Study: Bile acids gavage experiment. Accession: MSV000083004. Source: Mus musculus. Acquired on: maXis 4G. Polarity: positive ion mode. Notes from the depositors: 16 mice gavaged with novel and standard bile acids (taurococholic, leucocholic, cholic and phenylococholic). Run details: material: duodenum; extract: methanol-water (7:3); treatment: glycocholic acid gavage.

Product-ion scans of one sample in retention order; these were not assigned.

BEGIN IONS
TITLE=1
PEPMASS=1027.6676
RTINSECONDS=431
104.1109 70
146.9820 11
184.0723 40
455.2271 10
482.2931 11
482.3292 19
487.2783 31
488.2798 33
506.3519 11
524.3671 121
525.3793 45
526.2850 19
541.2476 10
544.3374 12
546.2803 29
546.3500 999
547.3525 324
548.2800 13
548.3583 45
END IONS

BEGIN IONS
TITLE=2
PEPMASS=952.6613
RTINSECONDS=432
104.1115 131
183.1518 32
472.2557 35
487.2734 118
504.3095 217
505.2980 40
524.3634 157
546.3502 999
547.3568 322
548.3532 84
659.3939 38
END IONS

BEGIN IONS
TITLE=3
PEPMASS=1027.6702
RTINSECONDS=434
104.1114 69
487.2807 44
488.2803 10
524.3679 173
525.3769 36
546.3510 999
547.3527 240
548.3574 44
549.3632 10
END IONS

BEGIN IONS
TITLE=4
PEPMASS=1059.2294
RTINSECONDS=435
184.0763 25
482.3021 33
482.3374 42
487.2796 27
523.0715 28
524.3688 980
525.3759 273
526.3769 52
528.2665 27
546.2666 25
546.3507 999
547.3525 315
548.3574 87
549.3542 40
550.3757 32
562.3352 28
583.2738 33
628.4708 23
1047.7366 365
1048.7484 195
1049.7637 59
END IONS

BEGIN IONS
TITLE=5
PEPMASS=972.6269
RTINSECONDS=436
104.1115 65
184.0744 126
341.3031 54
342.3101 13
506.3589 45
524.3687 999
525.3717 312
526.3742 47
546.3496 30
END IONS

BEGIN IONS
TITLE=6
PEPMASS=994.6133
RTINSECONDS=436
104.1106 127
105.1164 14
208.0023 16
216.0573 12
310.3062 17
341.3112 44
342.3068 16
367.3192 27
464.3041 20
465.3218 14
471.2515 11
482.3221 104
483.3238 42
484.3214 15
487.2827 91
488.2808 40
504.3094 13
508.3420 20
509.3518 11
524.3701 77
525.3760 18
546.3519 999
547.3533 264
548.2886 21
548.3544 66
549.2880 17
549.3853 12
END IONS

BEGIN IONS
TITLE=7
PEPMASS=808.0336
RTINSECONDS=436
104.1100 162
184.0715 89
242.1183 25
249.1837 29
258.1204 30
340.2966 26
382.1030 28
487.2812 63
488.2583 30
524.3618 104
525.3746 48
526.3238 23
546.3499 999
546.4776 25
547.3560 331
548.3624 70
549.3511 27
626.5070 23
END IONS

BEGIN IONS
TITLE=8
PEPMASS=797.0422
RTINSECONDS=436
104.1114 248
184.0746 52
393.3030 22
431.2637 25
438.2971 21
482.3178 31
487.2739 92
506.3581 43
522.1306 21
524.3701 759
525.3810 184
526.3677 103
538.3867 31
546.3512 999
547.3525 230
548.3507 55
549.2919 22
627.4529 24
END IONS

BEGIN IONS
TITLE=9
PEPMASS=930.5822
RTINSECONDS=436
104.1113 148
106.0515 26
140.0569 29
184.0742 105
185.0790 28
216.0636 30
217.0730 24
258.1067 22
310.2957 27
313.2793 60
341.3011 464
342.3065 101
343.3110 30
400.3321 23
421.2731 53
462.3135 27
464.2663 31
464.3136 130
465.3194 82
481.2376 22
482.3232 534
483.2350 28
483.3247 145
484.3224 22
524.2896 21
524.3676 999
525.3691 291
526.2757 29
526.3113 26
526.3777 53
527.3324 37
546.3503 180
547.3542 22
597.3604 25
END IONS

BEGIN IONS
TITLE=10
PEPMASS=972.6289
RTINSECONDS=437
104.1107 52
184.0731 102
341.3027 60
506.3585 36
524.3689 999
525.3733 292
526.3215 16
526.3776 42
527.3778 10
546.3450 15
END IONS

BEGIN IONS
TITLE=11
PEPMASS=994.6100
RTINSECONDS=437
104.1108 108
184.0687 16
341.3014 12
468.3428 21
471.2463 11
482.3203 26
487.2762 65
488.2777 14
524.3680 222
525.3705 106
526.3734 23
546.3495 999
547.3542 299
548.2895 29
548.3571 61
END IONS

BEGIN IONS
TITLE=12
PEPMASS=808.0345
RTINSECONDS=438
104.1123 148
105.1121 29
184.0732 119
241.1103 22
421.2635 24
487.2804 74
488.2933 49
496.3355 22
524.3590 63
526.3779 24
546.2780 27
546.3490 999
547.3533 311
548.3554 45
549.3561 68
570.2606 24
805.5533 35
END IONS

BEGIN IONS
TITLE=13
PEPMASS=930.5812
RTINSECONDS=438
104.1118 107
105.1130 43
106.0596 65
184.0793 124
185.0777 78
216.0657 68
294.1395 44
298.9599 44
313.2730 153
338.2876 46
341.3049 999
342.3087 334
401.3385 67
422.2666 46
464.3122 255
465.3208 51
482.2248 42
482.3219 873
483.3230 192
484.3333 42
485.3163 37
487.2823 87
506.3531 38
524.3691 825
525.3022 46
525.3737 295
546.3506 160
547.3489 165
548.3575 38
808.5739 48
827.1411 48
END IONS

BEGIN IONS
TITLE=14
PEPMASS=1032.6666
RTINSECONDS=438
104.1136 19
184.0804 12
185.0662 14
341.2996 32
504.3082 14
508.3397 27
509.3494 17
524.2710 14
524.3684 999
525.3702 197
526.3151 21
526.3743 45
546.3475 240
547.3522 173
548.2991 27
548.3607 33
550.3827 22
551.3842 13
1028.6855 10
END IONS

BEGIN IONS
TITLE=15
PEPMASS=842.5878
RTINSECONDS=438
104.1095 328
123.0866 37
137.0643 37
184.0774 53
342.3126 29
465.2420 57
471.3449 37
487.2756 294
488.2857 206
546.2621 42
546.3481 999
547.3550 305
548.3514 42
END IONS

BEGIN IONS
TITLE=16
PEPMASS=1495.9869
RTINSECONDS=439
104.1106 98
279.1166 38
522.2980 37
524.2625 49
524.3707 999
525.3735 192
526.3824 108
529.3450 34
546.3525 287
547.3572 70
1016.5795 33
1047.7349 173
1048.7402 190
1049.6689 51
1049.7251 33
1070.7026 48
END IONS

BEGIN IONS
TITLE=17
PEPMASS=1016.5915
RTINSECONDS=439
104.1111 292
105.1112 42
341.3032 77
391.2137 42
457.2382 44
487.2805 50
488.2811 57
493.2257 49
504.3092 56
505.3240 50
508.3497 47
522.3754 46
524.3806 249
525.3882 64
527.3038 45
531.2945 43
534.2816 60
546.2535 43
546.3527 999
546.8409 47
547.2718 56
547.3569 410
549.5336 42
550.4014 72
564.3244 47
570.2769 175
572.3660 52
872.3803 44
1016.5966 98
END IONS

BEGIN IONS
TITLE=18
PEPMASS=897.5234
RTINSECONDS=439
86.0970 77
169.0276 999
170.0274 89
177.1662 49
187.0383 74
207.1734 52
235.0827 53
245.2252 80
246.2255 49
247.0715 50
258.1043 59
263.2366 66
264.2353 57
305.1850 53
319.2654 59
331.1758 62
337.2739 595
338.2816 129
341.2936 64
419.2965 56
431.2553 196
433.2574 63
452.3103 48
479.2550 49
487.2701 234
488.2787 71
524.3682 174
525.2878 54
525.3790 84
546.3521 579
547.3640 110
548.2976 46
548.3650 55
722.2078 54
END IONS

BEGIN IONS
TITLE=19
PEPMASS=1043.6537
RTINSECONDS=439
504.3122 39
524.3695 999
525.3714 236
526.3106 38
526.3893 38
546.3505 545
547.3079 78
547.3649 145
548.3570 47
559.3716 50
560.3110 38
594.2802 33
627.4797 62
628.4794 63
629.5417 34
676.2014 33
END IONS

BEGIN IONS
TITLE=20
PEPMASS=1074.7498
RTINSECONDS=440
104.1118 233
105.1133 31
125.0028 24
184.0771 117
466.3273 29
471.2411 34
487.2786 46
489.2853 24
506.3649 20
524.2899 21
524.3690 539
525.3689 110
532.3674 20
546.3498 999
547.3549 283
548.2918 60
548.3535 139
549.2906 30
549.3693 34
550.3862 977
551.3907 279
552.3915 42
553.3876 24
564.3950 22
572.3611 140
573.3694 21
622.0226 30
627.4814 35
647.1793 20
653.4683 23
1069.7208 36
1070.7120 59
1071.7307 93
1072.7015 28
1074.7614 206
END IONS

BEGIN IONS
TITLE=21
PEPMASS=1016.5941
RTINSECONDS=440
100.0817 45
104.1110 358
120.9647 44
137.1046 50
184.0752 165
227.1157 49
445.2576 46
471.2618 54
487.2709 100
488.2831 87
488.3209 68
490.3483 45
496.3465 70
507.2649 87
508.3295 66
513.2892 94
524.3682 213
525.3823 96
531.2744 63
533.2727 65
538.3488 48
546.3539 929
547.3528 315
548.2844 268
548.3528 99
549.2885 214
550.3835 999
551.3856 363
552.3997 90
570.2813 213
571.2824 69
572.2969 89
572.3665 570
573.3705 89
780.4381 53
1016.6080 106
END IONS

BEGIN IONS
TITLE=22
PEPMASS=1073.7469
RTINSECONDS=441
104.1105 229
184.0729 47
195.0929 29
312.3153 33
441.2336 33
466.3327 154
467.3355 33
487.2768 137
488.2841 84
506.3345 47
513.3133 31
524.3665 499
525.3776 70
526.3837 56
546.2630 27
546.3527 999
547.3580 334
548.3004 206
548.3575 72
549.3117 81
549.3597 40
550.3848 877
551.3862 225
552.3798 41
552.4077 51
553.2394 29
570.2729 41
572.3610 61
573.3818 29
1069.7194 77
1070.7085 125
1071.7299 27
1073.7490 167
END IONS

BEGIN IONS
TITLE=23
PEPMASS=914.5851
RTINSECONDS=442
123.0444 27
169.0250 51
184.0763 40
216.0735 22
218.1417 23
240.1078 21
245.2189 22
283.0167 22
294.3213 32
295.3171 33
312.3208 68
313.3255 34
337.2691 50
341.2984 31
423.2918 30
431.2494 50
448.3221 56
449.3132 30
450.3315 28
466.2012 22
466.3277 999
467.3295 177
468.3387 68
471.2464 58
487.2822 34
508.3447 18
524.3607 26
546.3446 112
547.3563 38
573.3555 23
912.4577 22
912.5252 32
END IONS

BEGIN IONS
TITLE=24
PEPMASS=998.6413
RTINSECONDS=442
86.0974 46
104.1105 471
106.0552 55
184.0765 237
207.9959 60
226.1227 46
336.2864 40
341.1550 43
341.3067 69
443.2441 50
450.3286 50
461.2643 124
463.2563 54
469.2872 43
471.2520 133
472.2627 70
483.3241 44
487.2460 56
487.2831 242
488.2912 75
490.2458 40
490.4088 44
504.3113 45
524.3777 57
525.3682 48
546.2723 47
546.3542 999
547.3544 603
548.2930 564
548.3570 140
549.3038 195
550.3020 63
550.3861 829
551.3897 275
552.3470 44
552.3906 59
END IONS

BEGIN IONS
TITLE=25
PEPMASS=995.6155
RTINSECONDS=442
104.1114 180
184.0735 55
207.9963 59
313.3326 49
341.2646 35
341.3077 106
342.3074 46
343.3009 24
423.2835 44
424.2947 29
443.2569 34
448.3207 31
449.3246 31
466.3307 633
467.3348 199
468.3331 94
471.2487 60
482.3121 29
487.2746 74
524.3713 121
525.3699 71
526.2921 36
526.3244 41
526.3711 56
531.2693 28
532.3580 29
546.2816 36
546.3514 999
547.3538 234
548.2994 299
548.3667 45
549.2922 68
550.3019 38
550.3846 225
551.3870 73
572.3619 43
END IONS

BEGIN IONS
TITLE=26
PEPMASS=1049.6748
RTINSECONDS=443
88.0480 19
104.1120 55
106.0540 53
184.0747 95
185.0749 15
260.0556 31
341.3028 353
342.3046 84
343.3225 14
354.2995 23
421.2677 133
422.2760 32
439.2811 14
506.3525 42
507.3299 14
508.2499 19
508.2997 147
509.3066 25
524.3694 999
525.3264 32
525.3726 340
526.3113 530
526.3702 68
527.3185 80
528.3109 16
546.3537 67
547.3622 14
548.2900 11
550.3755 14
551.3948 12
570.2493 12
570.2846 23
1047.7341 30
END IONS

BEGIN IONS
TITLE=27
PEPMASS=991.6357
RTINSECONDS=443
104.1127 215
105.1142 57
142.0275 47
155.0153 45
184.0788 40
192.0772 51
200.0659 47
242.0403 65
312.3305 75
341.3034 258
342.3067 40
368.2454 53
381.0807 39
381.2487 41
421.2596 65
423.2930 57
424.2870 39
439.2278 41
466.3244 999
467.2956 65
467.3322 224
471.2504 124
482.3322 119
487.2727 170
504.2969 54
524.3246 106
524.3685 847
525.3672 287
526.3096 272
526.3870 52
527.2992 64
544.3649 40
546.3526 757
547.3622 204
548.2888 287
548.3555 65
END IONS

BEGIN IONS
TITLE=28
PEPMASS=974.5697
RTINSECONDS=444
88.0454 74
104.1098 37
106.0530 172
155.0147 47
184.0756 141
260.0577 47
341.2484 22
341.3039 999
342.3066 224
343.3062 32
354.2968 113
355.3035 29
356.2804 23
421.2706 292
422.2679 29
423.2667 22
424.2746 37
466.3127 70
506.3425 43
507.3222 28
508.2989 304
509.3232 61
510.4008 25
524.3689 680
525.3156 25
525.3747 215
526.2377 37
526.3135 624
526.3672 102
527.3167 155
528.3139 23
546.3531 108
547.3398 50
549.2985 22
570.3027 25
572.3552 46
END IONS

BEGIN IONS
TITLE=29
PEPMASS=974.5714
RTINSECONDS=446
88.0444 27
104.1124 47
106.0553 156
155.0133 93
184.0723 135
186.0202 51
242.0368 51
260.0539 37
261.0505 22
267.2630 47
339.2813 33
341.2406 25
341.3023 999
342.3047 172
343.3182 37
354.3037 44
421.2670 359
422.2710 91
426.3563 27
439.2723 23
466.3283 52
468.3422 25
489.2366 21
508.2931 169
509.3049 79
524.2947 24
524.3668 283
525.3674 105
526.3088 490
527.3123 133
528.3140 32
529.2599 23
546.3491 42
548.2952 44
570.2573 25
646.2923 22
END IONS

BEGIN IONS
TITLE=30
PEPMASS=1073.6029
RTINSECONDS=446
88.0489 12
104.1109 50
184.0717 48
208.0044 22
426.3637 12
443.2568 18
461.2736 14
524.3643 46
526.3164 17
534.2877 10
546.3500 244
547.2937 13
547.3595 86
548.2930 999
549.2961 307
550.3012 67
550.3842 84
551.3995 41
570.2739 29
571.2865 11
593.2570 11
623.2925 11
753.5975 10
END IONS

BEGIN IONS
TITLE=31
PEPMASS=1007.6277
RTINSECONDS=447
86.1016 41
88.0413 41
106.0535 82
124.0229 48
156.0157 42
184.0724 94
216.0597 110
260.0513 68
341.3019 999
342.3001 212
421.2712 287
422.2686 45
464.3160 149
465.3106 68
466.3311 44
482.2681 43
482.3208 999
483.3265 170
488.2513 43
508.3033 152
509.3147 76
524.3765 336
525.3737 63
526.3143 486
526.3843 35
546.3588 69
548.2915 48
806.6788 40
END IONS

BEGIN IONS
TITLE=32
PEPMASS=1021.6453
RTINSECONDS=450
106.0489 61
107.0548 50
242.0459 72
326.2758 48
341.3017 594
342.3062 166
342.4010 47
354.2938 51
355.3194 141
421.2696 104
422.2729 48
466.3267 50
478.2426 55
478.3294 119
479.3275 98
482.3365 55
492.3415 112
493.3306 49
494.3560 60
496.3387 999
497.3332 227
498.3492 51
502.3087 49
508.3049 126
509.3041 44
510.3006 48
524.3713 58
526.3148 437
527.3140 211
528.3151 96
531.2583 82
546.3717 72
548.2896 105
570.1877 52
570.2735 151
END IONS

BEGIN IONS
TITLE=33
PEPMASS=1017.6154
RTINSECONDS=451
104.0471 27
104.1077 23
106.0534 341
142.9333 22
155.0128 80
167.0890 20
168.0012 20
184.0798 74
221.1627 23
242.0426 60
260.0529 75
341.3028 999
342.3093 209
343.3113 44
354.3041 46
355.3081 27
421.2690 287
422.2731 107
483.2500 30
492.3500 27
496.3378 113
508.3018 309
509.3101 80
524.3654 140
525.3749 101
526.2240 21
526.3104 618
526.4227 20
527.3145 86
528.3278 44
533.2615 26
546.3511 40
547.3555 35
548.2997 38
570.2751 88
571.2980 46
END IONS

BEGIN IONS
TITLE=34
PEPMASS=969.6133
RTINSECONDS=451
88.0455 21
105.1062 11
106.0536 239
106.0958 16
107.0575 12
155.0106 36
173.0239 29
184.0696 17
186.0810 11
242.0424 30
260.0541 101
267.2666 15
341.3025 999
342.3064 242
343.3110 16
354.3003 92
421.2689 343
422.2712 84
423.2757 25
466.3307 11
508.3024 195
509.3066 63
510.2974 18
522.2835 14
524.2881 14
524.3681 176
525.3745 33
526.2352 12
526.3102 627
527.3189 133
528.3090 34
529.2648 11
531.2551 14
546.3597 21
548.3036 18
922.0104 18
END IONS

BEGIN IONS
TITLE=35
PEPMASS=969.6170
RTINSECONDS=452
88.0434 37
106.0532 156
155.0124 53
173.0242 31
184.0763 16
186.0177 18
214.0503 10
242.0440 18
260.0539 75
267.2651 13
341.3036 999
342.3058 223
343.3104 41
354.2970 109
421.2693 326
422.2690 104
506.3494 10
508.3022 260
509.3022 77
510.3099 18
522.3552 11
524.3690 202
525.3718 48
526.3130 689
527.3141 165
528.3237 16
546.3427 12
548.2897 11
922.0050 16
END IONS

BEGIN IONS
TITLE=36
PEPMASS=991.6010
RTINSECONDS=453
88.0451 37
106.0548 89
155.0137 38
189.1222 22
260.0527 76
341.3037 580
342.3042 113
354.2986 38
367.3170 20
421.2711 184
422.2743 61
443.2527 30
461.2625 48
466.3127 39
466.3396 36
487.2813 36
496.3649 21
508.3018 174
509.3065 44
510.1726 17
510.3016 18
524.2949 17
524.3735 179
525.3802 32
526.2478 19
526.3146 469
527.3187 55
528.3069 16
540.8813 17
546.3470 325
547.3538 117
548.2946 999
549.2950 268
550.3174 39
550.3896 17
570.2576 22
END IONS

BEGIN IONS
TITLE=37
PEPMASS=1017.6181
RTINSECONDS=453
104.1083 89
106.0547 92
155.0128 45
207.9825 61
208.0064 63
248.1256 43
341.3053 399
342.3102 73
354.2893 70
421.2676 104
422.3002 52
461.2492 44
478.3435 63
488.2925 60
496.3466 61
508.3074 75
509.3345 51
524.3693 55
525.3831 48
526.2502 57
526.3140 293
527.3007 76
546.3499 175
547.3535 121
548.2924 999
549.2956 175
550.3046 114
550.3918 52
560.3658 82
570.2764 336
571.2858 145
572.2756 77
574.3091 77
575.3872 55
581.3545 46
728.2314 48
END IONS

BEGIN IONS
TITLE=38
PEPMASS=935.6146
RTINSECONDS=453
104.1101 66
123.1260 57
131.0872 97
133.0633 63
136.0769 339
147.1188 89
155.1468 52
165.0476 110
166.0650 62
175.1496 63
182.0828 999
183.0824 121
185.1356 82
189.1626 77
200.1555 61
270.2279 97
283.2422 59
287.2352 116
319.1831 51
341.2961 68
421.2730 83
435.1921 59
466.2849 272
467.3022 87
468.3014 102
469.3167 132
484.2414 52
488.2698 71
490.2893 765
491.2954 334
492.2983 74
492.3391 68
493.2383 70
496.3388 135
512.2722 59
546.3521 59
END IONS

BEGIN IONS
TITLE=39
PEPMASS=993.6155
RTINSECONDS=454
106.0534 113
140.0723 34
155.0144 86
200.1355 37
260.0533 142
294.3121 37
339.8984 47
341.2610 52
341.3020 776
342.3040 386
354.2973 41
355.3085 50
421.2657 416
439.2770 36
443.2510 53
461.2610 150
466.2865 41
471.1632 41
471.2440 39
471.3558 37
487.2810 47
508.2520 46
508.3008 402
509.2985 127
524.3729 151
525.2403 41
526.3105 696
527.3129 218
546.3405 156
547.3629 62
548.2233 36
548.2908 999
549.2293 40
549.2974 235
550.3074 58
615.2422 59
END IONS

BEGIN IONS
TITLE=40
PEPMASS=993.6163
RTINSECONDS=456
88.0428 45
106.0540 79
207.9972 140
341.3007 356
342.3068 168
343.2896 48
367.3204 51
373.0479 51
421.2654 131
422.2794 81
447.2981 47
461.2625 121
466.3110 157
487.2707 50
508.2981 178
509.3078 49
526.3125 250
527.3104 53
540.3116 46
546.3438 76
548.2287 52
548.2930 999
549.2549 52
549.3054 245
551.2917 46
570.2596 73
574.2676 48
922.0085 92
END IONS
